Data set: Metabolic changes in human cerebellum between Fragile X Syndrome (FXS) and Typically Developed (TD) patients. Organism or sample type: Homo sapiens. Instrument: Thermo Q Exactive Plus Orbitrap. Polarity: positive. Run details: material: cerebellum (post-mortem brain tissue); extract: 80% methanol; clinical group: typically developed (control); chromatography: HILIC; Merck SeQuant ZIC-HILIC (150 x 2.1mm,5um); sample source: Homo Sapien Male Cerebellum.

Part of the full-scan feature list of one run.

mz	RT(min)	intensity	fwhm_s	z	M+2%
268.947	9.05	4.2e4	10	-	-
199.991	9.05	3.2e4	10	-	-
162.113	9.05	3.0e4	10	-	-
489.361	9.05	2.4e4	26	-	-
208.133	9.05	2.3e4	19	-	-
79.042	9.05	1.9e4	19	-	-
252.973	9.08	1.5e5	15	-	-
126.103	9.08	1.1e5	18	-	-
251.939	9.08	5.0e4	12	-	-
184.170	9.08	3.2e4	12	-	-
170.118	9.08	3.0e4	10	-	-
202.144	9.08	2.5e4	20	-	-
336.311	9.08	2.5e4	31	-	-
253.970	9.08	2.3e4	9	-	-
258.206	9.08	2.1e4	10	-	-
760.219	9.08	1.6e4	10	-	-
109.076	9.10	5.5e4	34	-	-
134.081	9.10	5.0e4	12	-	-
297.035	9.10	3.5e4	9	-	-
87.056	9.10	2.4e4	13	-	-
275.053	9.12	1.3e5	12	-	-
428.037	9.12	8.6e4	12	-	-
134.064	9.12	4.0e4	55	-	-
200.128	9.12	3.0e4	38	-	-
387.197	9.12	2.0e4	12	-	-
123.079	9.12	2.0e4	9	-	-
253.023	9.15	3.8e4	41	-	-
289.977	9.15	2.8e4	12	-	-
144.102	9.15	2.8e4	28	-	-
302.064	9.15	2.7e4	9	-	-
211.169	9.15	2.3e4	15	-	-
685.203	9.15	2.2e4	7	-	-
216.160	9.15	2.0e4	16	-	-
489.115	9.17	1.1e5	12	-	-
263.081	9.17	8.0e4	90	-	-
284.053	9.17	4.7e4	16	-	-
124.087	9.17	4.1e4	10	-	-
182.009	9.17	2.5e4	28	-	-
192.138	9.17	2.4e4	18	-	-
112.051	9.17	2.3e4	21	-	-
120.102	9.17	2.1e4	7	-	-
84.064	9.17	1.9e4	15	-	-
388.181	9.20	4.3e4	51	-	-
340.268	9.20	4.2e4	89	-	-
267.174	9.20	3.4e4	40	-	-
215.103	9.20	2.9e4	9	-	-
275.135	9.20	2.7e4	6	-	-
255.195	9.20	2.5e4	31	-	-
276.119	9.22	1.2e5	13	-	-
249.108	9.22	4.6e4	20	-	-
680.480	9.22	2.8e4	16	-	-
155.047	9.22	2.8e4	10	-	-
93.041	9.22	2.0e4	19	-	-
171.143	9.22	2.0e4	12	-	-
88.079	9.25	3.6e4	13	-	-
420.332	9.25	3.4e4	44	-	-
186.149	9.25	3.1e4	44	-	-
278.898	9.25	2.9e4	29	-	-
576.193	9.25	2.6e4	22	-	-
212.043	9.27	8.0e4	12	-	-
175.083	9.27	6.1e4	13	-	-
184.181	9.27	3.3e4	44	-	-
398.265	9.27	3.1e4	48	-	-
154.913	9.27	2.7e4	25	-	-
82.014	9.27	2.3e4	9	-	-
294.227	9.27	2.1e4	26	-	-
213.123	9.27	1.8e4	9	-	-
176.067	9.29	3.8e4	10	-	-
236.073	9.29	2.4e4	23	-	-
300.906	9.29	2.2e4	18	-	-
162.907	9.32	4.8e4	37	-	-
608.089	9.32	4.7e4	12	-	-
256.916	9.32	4.3e4	39	-	-
282.035	9.32	4.1e4	10	-	-
365.207	9.32	3.5e4	50	-	-
137.946	9.32	3.2e4	37	-	-
260.053	9.34	1.4e5	12	-	-
88.079	9.34	4.1e4	20	-	-
150.991	9.34	3.2e4	38	-	-
94.066	9.34	2.9e4	37	-	-
248.931	9.34	2.9e4	26	-	-
156.158	9.34	2.6e4	37	-	-
307.949	9.34	2.2e4	22	-	-
138.091	9.34	2.1e4	21	-	-
144.066	9.34	2.0e4	18	-	-
144.928	9.37	1.2e5	37	-	-
134.081	9.37	5.7e4	12	-	-
78.956	9.37	3.6e4	37	-	-
184.889	9.37	3.5e4	32	-	-
200.863	9.37	2.2e4	16	-	-
128.954	9.39	1.6e5	37	-	-
159.149	9.39	8.5e4	32	-	-
255.064	9.39	3.7e4	12	-	-
112.018	9.39	3.7e4	31	-	-
201.976	9.39	3.4e4	31	-	-
216.123	9.39	3.1e4	42	-	-
154.923	9.39	2.9e4	29	-	-
122.086	9.39	2.6e4	16	-	-
204.087	9.39	2.2e4	7	-	-
284.331	9.39	2.1e4	26	-	-
256.263	9.39	2.1e4	12	-	-
252.144	9.39	1.9e4	9	-	-
212.086	9.42	6.3e4	34	-	-
142.098	9.42	1.8e4	13	-	-
262.103	9.44	9.6e4	15	-	-
73.077	9.44	2.5e4	31	-	-
223.169	9.44	2.0e4	9	-	-
337.977	9.47	1.0e5	15	-	-
262.151	9.47	8.6e4	10	-	-
284.995	9.47	5.6e4	12	-	-
225.196	9.47	3.4e4	60	-	-
685.204	9.47	3.0e4	13	-	-
180.102	9.47	2.9e4	34	-	-
97.040	9.47	2.5e4	32	-	-
155.997	9.47	2.4e4	32	-	-
263.013	9.49	2.0e5	13	-	-
296.951	9.49	1.2e5	13	-	-
298.947	9.49	6.1e4	10	-	-
339.973	9.49	6.0e4	10	-	-
222.962	9.49	5.0e4	34	-	-
110.060	9.49	3.9e4	55	-	-
125.082	9.49	2.4e4	19	-	-
290.269	9.49	2.0e4	22	-	-
191.066	9.51	9.8e4	12	-	-
278.987	9.51	6.0e4	13	-	-
285.021	9.51	4.5e4	12	-	-
277.139	9.51	4.4e4	10	-	-
124.087	9.51	4.2e4	19	-	-
250.927	9.51	3.3e4	34	-	-
234.185	9.51	3.2e4	42	-	-
213.048	9.51	3.0e4	9	-	-
174.007	9.51	2.6e4	35	-	-
141.102	9.51	2.6e4	37	-	-
308.280	9.51	2.4e4	16	-	-
231.098	9.54	1.8e5	13	-	-
235.093	9.54	6.5e4	16	-	-
275.171	9.54	3.8e4	19	-	-
289.162	9.54	3.6e4	10	-	-
114.105	9.54	2.6e4	9	-	-
288.013	9.54	2.4e4	12	-	-
209.069	9.54	2.2e4	6	-	-
195.138	9.54	2.1e4	37	-	-
234.145	9.56	9.9e4	13	-	-
187.072	9.56	5.5e4	13	-	-
283.046	9.56	5.1e4	7	-	-
124.041	9.56	4.5e4	45	-	-
206.083	9.56	2.7e4	38	-	-
212.165	9.56	2.6e4	10	-	-
200.201	9.56	2.3e4	40	-	-
418.380	9.56	2.2e4	12	-	-
185.990	9.59	1.1e5	13	-	-
238.973	9.59	7.5e4	12	-	-
201.964	9.59	7.0e4	13	-	-
261.156	9.59	6.1e4	13	-	-
260.955	9.59	5.3e4	10	-	-
179.982	9.59	4.8e4	15	-	-
279.999	9.59	3.8e4	7	-	-
223.946	9.59	3.3e4	7	-	-
207.972	9.59	2.8e4	9	-	-
124.112	9.59	2.7e4	38	-	-
89.073	9.59	2.5e4	28	-	-
197.154	9.59	2.1e4	10	-	-
160.901	9.61	5.1e4	34	-	-
120.102	9.61	4.3e4	20	-	-
88.079	9.61	4.0e4	15	-	-
119.090	9.61	3.5e4	23	-	-
265.104	9.61	3.4e4	22	-	-
143.040	9.61	2.5e4	37	-	-
126.078	9.61	2.3e4	6	-	-
133.101	9.61	2.1e4	38	-	-
161.129	9.64	6.2e4	17	-	-
124.087	9.64	4.8e4	29	-	-
156.007	9.64	3.6e4	35	-	-
171.157	9.64	2.4e4	12	-	-
211.169	9.64	2.3e4	13	-	-
103.087	9.66	4.0e4	34	-	-
126.092	9.66	3.4e4	13	-	-
174.112	9.66	3.3e4	15	-	-
112.095	9.66	3.1e4	45	-	-
136.112	9.66	2.8e4	29	-	-
232.140	9.68	2.0e5	16	-	-
314.149	9.68	1.1e5	17	-	-
103.062	9.68	9.6e4	23	-	-
276.983	9.68	6.0e4	10	-	-
306.005	9.68	5.9e4	10	-	-
142.086	9.68	4.0e4	54	-	-
171.100	9.68	3.5e4	16	-	-
164.092	9.68	2.6e4	20	-	-
204.134	9.71	1.6e5	10	-	-
357.055	9.71	1.1e5	10	-	-
127.123	9.71	9.5e4	117	-	-
144.102	9.71	9.2e4	12	-	-
221.077	9.71	9.0e4	12	-	-
202.108	9.71	4.8e4	89	-	-
210.197	9.71	4.2e4	31	-	-
143.154	9.71	4.1e4	57	-	-
157.097	9.71	3.2e4	45	-	-
172.146	9.71	2.7e4	34	-	-
230.102	9.71	2.6e4	7	-	-
153.102	9.71	2.4e4	48	-	-
104.118	9.73	2.2e5	19	-	-
248.088	9.76	1.1e5	12	-	-
380.131	9.76	8.0e4	6	-	-
143.118	9.76	6.2e4	19	-	-
212.106	9.76	5.9e4	12	-	-
156.994	9.76	4.9e4	10	-	-
170.093	9.76	4.8e4	12	-	-
239.106	9.76	4.5e4	19	-	-
313.176	9.76	4.4e4	36	-	-
278.994	9.78	1.6e5	14	-	-
432.944	9.78	6.7e4	10	-	-
140.082	9.78	6.7e4	32	-	-
244.067	9.78	6.1e4	14	-	-
203.053	9.81	1.3e5	14	-	-
262.140	9.81	1.2e5	12	-	-
278.017	9.81	1.1e5	16	-	-
758.221	9.81	6.0e4	17	1	-
375.994	9.81	5.6e4	13	-	-
129.055	9.81	5.2e4	26	-	-
316.212	9.81	4.9e4	100	-	-
148.097	9.83	1.5e5	25	-	-
334.967	9.83	1.4e5	16	-	-
320.021	9.83	1.3e5	13	-	-
216.087	9.83	9.8e4	12	-	-
376.971	9.83	9.4e4	10	-	-
280.990	9.83	8.5e4	16	-	-
176.103	9.83	7.7e4	9	-	-
398.953	9.83	6.2e4	9	-	-
709.491	9.83	4.9e4	47	-	-
356.949	9.85	4.4e4	16	-	-
154.087	9.85	4.3e4	96	-	-
172.112	9.85	4.0e4	141	-	-
293.907	9.88	6.8e4	26	-	-
139.050	9.88	6.5e4	17	-	-
335.931	9.88	6.4e4	23	-	-
304.161	9.90	1.1e5	22	-	-
334.934	9.90	6.8e4	23	-	-
212.957	9.90	5.7e4	28	-	-
398.265	9.90	5.0e4	16	-	-
237.955	9.93	1.6e5	47	-	-
104.094	9.93	1.1e5	10	-	-
260.197	9.95	1.2e5	14	-	-
240.925	9.95	4.9e4	13	-	-
265.112	9.97	9.2e4	26	-	-
191.066	9.97	5.4e4	9	-	-
186.185	9.97	3.7e4	39	-	-
87.045	9.97	3.7e4	94	-	-
285.200	9.97	3.0e4	12	-	-
170.093	9.97	2.9e4	10	-	-
262.907	10.00	8.1e4	36	-	-
315.889	10.00	4.2e4	22	-	-
157.080	10.00	3.3e4	16	-	-
234.185	10.00	3.2e4	112	-	-
143.154	10.00	2.9e4	41	-	-
183.975	10.00	2.6e4	18	-	-
210.197	10.00	2.2e4	20	-	-
180.138	10.00	2.1e4	15	-	-
276.155	10.02	1.2e5	17	-	-
238.952	10.02	1.2e5	69	-	-
203.007	10.02	7.4e4	28	-	-
123.079	10.02	2.9e4	9	-	-
140.107	10.02	2.8e4	29	-	-
211.913	10.02	2.4e4	13	-	-
205.155	10.05	1.3e5	15	-	-
158.922	10.05	9.1e4	41	-	-
508.003	10.05	4.6e4	19	-	-
215.094	10.05	3.9e4	83	-	-
227.064	10.05	3.5e4	9	-	-
102.055	10.05	2.9e4	13	-	-
160.116	10.05	2.6e4	13	-	-
258.279	10.05	2.5e4	26	-	-
143.118	10.05	2.4e4	26	-	-
399.250	10.05	2.4e4	23	-	-
278.881	10.07	5.6e4	36	-	-
180.904	10.07	4.7e4	44	-	-
336.882	10.07	3.6e4	59	-	-
141.102	10.07	3.2e4	26	-	-
136.112	10.07	3.1e4	34	-	-
136.087	10.07	3.1e4	25	-	-
260.934	10.07	3.0e4	31	-	-
126.103	10.07	2.9e4	29	-	-
114.055	10.07	2.8e4	12	-	-
353.207	10.07	2.0e4	18	-	-
124.087	10.10	4.9e4	13	-	-
105.045	10.10	2.9e4	26	-	-
313.176	10.12	3.3e4	94	-	-
198.185	10.12	2.6e4	16	-	-
100.040	10.12	1.9e4	10	-	-
188.176	10.14	4.9e4	42	-	-
212.081	10.14	2.9e4	66	-	-
169.097	10.14	2.8e4	18	-	-
313.933	10.14	2.3e4	10	-	-
252.144	10.14	1.7e4	7	-	-
164.128	10.17	4.0e4	108	-	-
256.983	10.17	3.8e4	9	-	-
237.938	10.17	3.6e4	13	-	-
335.915	10.17	3.4e4	13	-	-
273.148	10.17	3.2e4	15	-	-
91.095	10.17	3.0e4	18	-	-
126.091	10.17	2.8e4	20	-	-
125.082	10.17	2.6e4	9	-	-
174.896	10.17	2.4e4	12	-	-
220.925	10.17	2.2e4	15	-	-
183.149	10.17	2.2e4	18	-	-
291.130	10.19	9.2e4	10	-	-
134.081	10.19	6.5e4	52	-	-
215.957	10.19	4.9e4	16	-	-
142.086	10.19	3.9e4	124	-	-
126.078	10.19	2.2e4	13	-	-
226.180	10.19	2.1e4	12	-	-
221.074	10.22	3.9e4	47	-	-
143.082	10.22	3.3e4	56	-	-
176.038	10.22	3.2e4	9	-	-
205.118	10.22	3.0e4	7	-	-
155.047	10.22	2.4e4	9	-	-
336.311	10.22	2.1e4	9	-	-
304.175	10.24	2.7e4	50	-	-
144.066	10.24	2.4e4	9	-	-
364.065	10.27	6.3e4	12	-	-
124.087	10.27	4.8e4	23	-	-
141.091	10.27	3.0e4	59	-	-
194.102	10.27	2.5e4	15	-	-
190.050	10.29	2.8e4	16	-	-
184.133	10.29	2.4e4	19	-	-
153.102	10.29	2.0e4	26	-	-
132.077	10.31	1.8e5	10	-	-
283.019	10.31	9.7e4	10	-	-
308.127	10.31	4.5e4	13	-	-
243.026	10.31	3.4e4	9	-	-
182.165	10.31	2.8e4	56	-	-
139.075	10.31	2.4e4	29	-	-
270.148	10.31	2.3e4	7	-	-
81.070	10.31	2.0e4	13	-	-
306.094	10.34	5.1e4	7	-	-
127.039	10.34	3.9e4	10	-	-
274.014	10.34	3.0e4	15	-	-
87.056	10.34	3.0e4	53	-	-
278.063	10.34	2.8e4	6	-	-
174.112	10.34	2.5e4	16	-	-
132.991	10.34	2.2e4	13	-	-
225.016	10.36	4.2e4	10	-	-
200.201	10.36	2.6e4	83	-	-
157.097	10.36	2.4e4	12	-	-
134.081	10.39	5.2e4	10	-	-
139.050	10.39	4.3e4	42	-	-
144.102	10.39	3.1e4	32	-	-
297.242	10.39	2.8e4	35	-	-
119.957	10.39	2.5e4	16	-	-
158.165	10.39	2.5e4	12	-	-
83.050	10.39	2.4e4	19	-	-
483.015	10.41	1.9e5	13	1	45
366.150	10.41	1.1e5	10	-	-
98.985	10.41	4.7e4	31	-	-
363.013	10.41	4.6e4	10	-	-
112.018	10.41	3.8e4	60	-	-
294.206	10.41	3.4e4	79	-	-
152.107	10.41	2.5e4	9	-	-
119.090	10.41	2.2e4	28	-	-
130.050	10.44	2.2e5	15	-	-
766.853	10.44	9.5e4	22	-	-
427.095	10.44	8.9e4	12	-	-
212.084	10.44	7.2e4	133	-	-
931.853	10.44	6.7e4	15	-	-
931.954	10.44	4.7e4	18	-	-
365.035	10.44	4.0e4	12	-	-
176.092	10.44	3.3e4	67	-	-
169.097	10.44	2.4e4	7	-	-
631.170	10.46	1.4e5	9	-	-
84.045	10.46	1.3e5	10	-	-
287.087	10.46	1.3e5	10	-	-
361.017	10.46	9.3e4	12	-	-
538.167	10.46	9.1e4	10	-	-
349.062	10.46	7.9e4	12	-	-
212.106	10.46	5.8e4	35	-	-
426.171	10.46	5.8e4	9	-	-
447.039	10.46	4.7e4	12	-	-
263.087	10.46	4.2e4	13	-	-
125.107	10.46	3.4e4	31	-	-
124.112	10.46	3.2e4	57	-	-
137.025	10.46	2.8e4	15	-	-
353.207	10.46	2.7e4	22	-	-
89.073	10.46	2.3e4	7	-	-
123.079	10.46	2.2e4	12	-	-
76.076	10.49	2.1e5	20	-	-
277.103	10.49	2.0e5	10	-	-
297.048	10.49	5.9e4	12	-	-
711.792	10.49	5.1e4	10	-	-
158.045	10.49	4.7e4	9	-	-
102.055	10.49	4.6e4	18	-	-
299.085	10.49	3.7e4	6	-	-
269.077	10.49	3.6e4	7	-	-
147.055	10.49	2.9e4	32	-	-
213.148	10.49	2.6e4	12	-	-
201.976	10.49	2.2e4	10	-	-
250.051	10.51	1.8e5	56	-	-
766.698	10.51	1.1e5	9	-	-
189.122	10.51	2.6e4	67	-	-
164.092	10.51	2.6e4	41	-	-
294.227	10.51	2.5e4	15	-	-
115.095	10.51	2.4e4	26	-	-
